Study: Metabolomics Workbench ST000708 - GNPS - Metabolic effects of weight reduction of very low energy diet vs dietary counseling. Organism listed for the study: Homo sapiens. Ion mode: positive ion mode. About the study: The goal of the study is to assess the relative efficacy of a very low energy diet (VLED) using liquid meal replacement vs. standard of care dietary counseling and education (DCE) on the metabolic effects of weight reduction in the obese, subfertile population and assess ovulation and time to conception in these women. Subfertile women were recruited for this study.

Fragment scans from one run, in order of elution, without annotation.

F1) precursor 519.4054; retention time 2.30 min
143.0750, 1 | 155.1034, 1 | 189.1667, 5 | 239.1607, 4 | 239.1988, 6 | 281.1983, 2 | 295.1951, 5 | 378.1019, 7 | 389.3391, 13 | 395.2586, 8 | 459.1709, 6 | 459.1890, 6 | 460.2512, 6 | 460.2879, 5 | 483.3669, 19 | 501.3939, 21 | 501.4265, 6 | 502.2216, 9 | 502.4067, 2 | 519.4009, 100

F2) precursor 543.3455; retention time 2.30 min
104.1075, 7 | 162.9453, 2 | 181.0240, 1 | 184.0708, 1 | 236.9845, 1 | 240.1018, 1 | 316.9436, 1 | 323.2283, 2 | 341.3061, 3 | 447.2071, 2 | 447.2798, 1 | 459.2152, 4 | 484.2672, 1 | 503.2376, 2 | 504.8027, 1 | 506.2726, 1 | 506.2891, 2 | 506.3249, 2 | 506.3614, 13 | 513.8131, 6 | 514.3078, 1 | 541.6258, 1 | 543.3434, 100

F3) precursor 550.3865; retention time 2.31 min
104.1051, 1 | 119.0862, 15 | 133.0623, 3 | 135.0787, 2 | 184.0717, 33 | 184.0927, 1 | 235.1536, 3 | 237.1621, 6 | 263.1290, 1 | 264.1318, 3 | 309.1318, 2 | 321.0296, 2 | 487.2847, 3 | 487.3096, 2 | 490.2850, 3 | 491.2983, 6 | 506.3490, 2 | 515.2674, 2 | 532.3714, 2 | 533.2250, 2 | 533.2848, 30 | 550.3862, 100

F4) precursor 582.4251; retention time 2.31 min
184.0727, 10 | 506.3604, 6 | 524.3699, 100 | 582.4252, 13

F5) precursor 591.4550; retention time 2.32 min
59.0631, 4 | 279.2326, 2 | 289.1447, 2 | 311.2240, 2 | 339.2573, 9 | 361.0898, 4 | 419.3607, 3 | 471.3575, 1 | 531.3249, 6 | 531.3477, 1 | 533.3472, 1 | 573.4333, 2 | 573.4733, 1 | 574.4531, 25 | 591.4554, 100

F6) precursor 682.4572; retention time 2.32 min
104.1071, 11 | 203.0043, 6 | 262.0774, 9 | 503.2503, 6 | 554.3347, 100 | 554.8271, 9 | 562.3107, 7 | 562.3384, 4 | 605.1832, 10 | 622.3351, 75 | 622.3795, 6 | 661.2385, 5 | 682.4505, 36

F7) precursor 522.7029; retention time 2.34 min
184.0693, 50 | 392.3425, 24 | 405.4032, 17 | 468.3802, 18 | 469.4148, 9 | 487.4095, 100 | 505.4391, 56

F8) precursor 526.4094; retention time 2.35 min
86.0981, 4 | 104.1076, 23 | 105.1112, 9 | 125.0001, 7 | 184.0735, 100 | 185.0770, 45 | 186.0782, 31 | 343.3102, 6 | 449.2897, 4 | 508.3666, 74 | 524.7046, 7

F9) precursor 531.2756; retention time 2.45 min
119.0855, 49 | 133.0645, 9 | 235.1483, 3 | 263.1271, 6 | 307.1178, 4 | 397.2027, 8 | 411.1791, 6 | 472.3109, 9 | 531.2726, 100

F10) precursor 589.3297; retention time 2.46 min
59.0632, 12 | 281.2485, 1 | 485.2483, 1 | 487.2700, 1 | 526.2837, 2 | 529.3610, 1 | 530.2755, 1 | 531.2790, 1 | 571.4307, 1 | 571.4768, 1 | 572.4730, 1 | 572.5109, 1 | 587.4716, 1 | 587.5853, 1 | 589.3287, 100

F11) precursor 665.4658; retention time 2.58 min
83.0864, 1 | 100.1131, 16 | 184.0742, 7 | 185.0777, 1 | 219.1769, 2 | 220.1759, 1 | 317.1443, 2 | 318.1418, 1 | 321.2104, 1 | 446.1634, 4 | 447.1596, 9 | 525.1801, 8 | 553.2578, 4 | 581.2422, 18 | 581.2747, 2 | 582.2382, 2 | 605.3389, 2 | 605.4261, 7 | 629.4052, 2 | 637.3037, 13 | 637.3363, 1 | 638.3148, 6 | 648.5430, 1 | 665.4589, 100

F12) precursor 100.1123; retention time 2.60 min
55.0576, 100 | 83.0863, 80 | 100.1139, 69

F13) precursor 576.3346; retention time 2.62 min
119.0846, 34 | 184.0804, 4 | 237.1719, 5 | 243.1001, 5 | 263.1231, 10 | 279.1134, 6 | 390.3492, 6 | 397.2017, 10 | 404.3634, 5 | 411.1812, 11 | 531.2716, 100 | 531.3190, 6 | 558.4590, 17 | 576.3299, 79

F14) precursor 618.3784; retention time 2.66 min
88.1126, 30 | 337.2336, 1 | 338.2441, 1 | 338.2667, 1 | 339.2401, 5 | 531.2729, 7 | 618.3779, 100

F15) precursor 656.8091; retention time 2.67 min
393.0852, 4 | 525.1783, 10 | 527.1943, 4 | 581.2404, 40 | 582.2468, 9 | 583.2493, 26 | 584.2518, 5 | 637.3041, 100 | 638.3036, 10 | 639.3109, 65 | 640.3139, 31 | 654.3351, 14 | 656.8120, 22

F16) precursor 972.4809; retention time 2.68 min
581.2441, 17 | 637.3057, 100 | 638.3104, 12 | 654.3331, 28 | 972.4833, 17

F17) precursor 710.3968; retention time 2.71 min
74.0977, 11 | 525.1576, 1 | 525.1832, 1 | 581.2411, 10 | 637.2731, 1 | 637.3063, 23 | 650.3887, 2 | 672.4109, 1 | 710.3930, 100

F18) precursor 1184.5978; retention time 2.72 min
397.1990, 4 | 531.2734, 100 | 548.2983, 7 | 637.3040, 15 | 654.3325, 4 | 1184.5922, 56

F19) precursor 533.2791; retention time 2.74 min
91.0555, 1 | 119.0863, 25 | 120.0886, 17 | 121.0913, 2 | 133.0653, 5 | 134.0687, 3 | 135.0762, 2 | 236.1530, 1 | 262.1168, 1 | 263.1348, 2 | 264.1322, 3 | 265.1330, 2 | 308.1161, 2 | 309.1230, 1 | 398.2076, 2 | 399.2042, 5 | 412.1742, 2 | 412.1996, 1 | 413.1827, 4 | 473.2018, 3 | 473.2256, 1 | 474.2969, 2 | 474.3277, 2 | 533.2827, 100

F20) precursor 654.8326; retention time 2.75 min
525.1849, 8 | 526.1837, 6 | 581.2427, 34 | 582.2449, 35 | 637.3063, 62 | 638.3109, 100

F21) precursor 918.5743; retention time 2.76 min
581.2324, 22 | 581.2682, 4 | 637.3099, 100 | 918.5774, 56

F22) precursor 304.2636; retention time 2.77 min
69.0352, 4 | 69.0725, 2 | 88.1145, 2 | 104.9897, 2 | 109.1025, 2 | 111.1182, 7 | 113.0596, 36 | 153.0798, 3 | 175.0158, 2 | 183.9527, 4 | 184.0326, 2 | 199.1675, 9 | 199.2006, 2 | 220.1058, 2 | 244.0155, 2 | 244.0531, 3 | 251.2000, 2 | 262.1369, 2 | 262.1621, 2 | 262.9797, 2 | 286.9637, 3 | 287.1227, 2 | 287.1470, 9 | 287.1872, 2 | 287.2190, 1 | 287.2303, 2 | 287.2375, 3 | 304.2629, 100

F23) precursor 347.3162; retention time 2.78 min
88.1158, 15 | 89.0593, 11 | 98.9845, 35 | 122.9920, 8 | 151.0937, 37 | 151.8877, 8 | 171.0730, 6 | 174.1474, 12 | 174.9918, 20 | 177.0004, 9 | 181.0511, 9 | 193.0770, 13 | 199.0572, 6 | 227.0553, 10 | 243.0439, 4 | 247.1352, 7 | 252.0022, 11 | 252.9923, 22 | 253.9991, 27 | 254.0176, 11 | 279.0853, 8 | 287.0043, 19 | 287.0736, 27 | 287.1358, 8 | 302.9620, 12 | 329.2538, 17 | 329.2897, 17 | 330.0074, 100 | 330.0270, 35 | 330.0811, 24

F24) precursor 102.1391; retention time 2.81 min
60.0478, 100 | 60.0840, 15

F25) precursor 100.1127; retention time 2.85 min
55.0576, 100 | 58.0661, 5 | 83.0875, 90 | 100.1140, 76

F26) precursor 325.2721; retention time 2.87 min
88.1122, 100 | 116.0982, 14 | 171.0960, 17 | 177.0079, 53 | 181.0758, 54 | 182.0962, 72

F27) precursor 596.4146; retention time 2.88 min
100.1185, 4 | 137.0594, 20 | 233.0840, 3 | 279.2274, 3 | 293.2523, 3 | 403.3604, 51 | 427.3578, 8 | 449.3583, 3 | 525.4675, 10 | 525.4881, 3 | 536.2913, 7 | 543.3613, 13 | 543.4746, 7 | 543.5031, 3 | 561.1534, 4 | 561.4233, 4 | 561.4912, 72 | 579.4894, 24 | 596.4185, 100

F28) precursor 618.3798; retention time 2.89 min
88.1135, 37 | 339.2450, 2 | 531.2712, 2 | 618.3770, 100

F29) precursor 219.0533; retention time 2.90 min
54.9894, 8 | 98.9761, 100 | 158.9988, 24 | 159.0340, 27

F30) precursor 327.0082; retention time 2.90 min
80.9765, 10 | 98.9848, 100 | 152.0599, 10 | 152.0842, 5 | 153.0954, 5 | 174.9914, 36 | 215.0231, 16 | 251.0049, 65 | 251.0515, 7 | 267.2354, 5

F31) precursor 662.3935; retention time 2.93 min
88.1136, 19 | 132.1356, 3 | 184.0756, 3 | 568.3922, 2 | 602.0531, 2 | 602.3908, 3 | 662.4006, 100

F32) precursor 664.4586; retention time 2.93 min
88.1095, 3 | 132.1408, 1 | 184.0714, 19 | 184.0907, 3 | 458.0567, 1 | 591.2416, 1 | 604.2093, 4 | 608.1550, 2 | 647.4291, 2 | 664.4540, 100

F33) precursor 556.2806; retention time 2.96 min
159.0804, 18 | 175.0153, 5 | 207.0322, 6 | 223.0635, 10 | 225.0617, 8 | 231.0763, 5 | 267.0002, 7 | 268.9963, 9 | 281.0501, 8 | 283.0497, 9 | 355.0707, 14 | 356.0673, 10 | 357.0670, 38 | 371.0994, 19 | 372.1063, 12 | 373.0992, 53 | 483.1903, 10 | 521.1332, 5 | 539.1411, 7 | 539.2561, 100 | 556.2768, 9

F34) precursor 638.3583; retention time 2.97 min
83.0881, 2 | 100.1127, 11 | 159.0785, 4 | 337.0198, 1 | 337.0333, 1 | 483.1797, 1 | 509.1874, 1 | 525.1846, 1 | 526.1827, 3 | 527.0193, 2 | 539.2536, 11 | 539.2799, 1 | 543.0578, 1 | 553.2448, 1 | 578.1935, 1 | 582.2515, 5 | 603.0703, 1 | 603.5044, 1 | 603.5374, 1 | 621.2761, 1 | 621.3226, 3 | 636.3035, 1 | 638.3612, 100

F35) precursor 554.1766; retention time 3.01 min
207.0321, 12 | 223.0630, 28 | 266.9989, 22 | 281.0507, 24 | 297.0820, 6 | 355.0702, 76 | 371.1015, 100 | 519.1387, 5 | 537.1482, 9 | 554.1752, 24

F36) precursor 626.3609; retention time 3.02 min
88.0787, 1 | 88.1132, 16 | 119.0895, 1 | 163.0728, 1 | 167.0780, 3 | 341.0188, 1 | 355.0751, 1 | 433.3736, 15 | 531.2756, 2 | 566.3399, 3 | 566.3689, 1 | 573.4747, 2 | 591.3813, 1 | 591.4915, 2 | 608.4516, 2 | 609.3745, 1 | 609.3989, 4 | 609.4233, 2 | 609.4701, 3 | 626.3567, 100

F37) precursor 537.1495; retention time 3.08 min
147.0657, 11 | 223.0525, 6 | 223.0669, 17 | 266.9913, 12 | 267.0216, 28 | 281.0471, 47 | 282.0530, 16 | 355.0729, 100 | 371.1039, 98 | 371.1353, 14 | 372.9465, 14 | 429.0989, 8 | 504.1090, 17 | 519.1343, 13 | 537.1500, 35

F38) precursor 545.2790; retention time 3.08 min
144.9432, 4 | 165.0330, 4 | 183.0446, 14 | 229.0040, 43 | 379.1131, 12 | 435.1703, 100 | 545.2798, 40

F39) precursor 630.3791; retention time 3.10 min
100.1135, 19 | 119.0861, 11 | 133.0643, 3 | 263.1253, 4 | 397.2010, 6 | 411.1806, 4 | 531.2737, 56 | 630.3763, 100

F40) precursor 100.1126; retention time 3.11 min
55.0574, 100 | 83.0873, 67 | 100.1143, 69
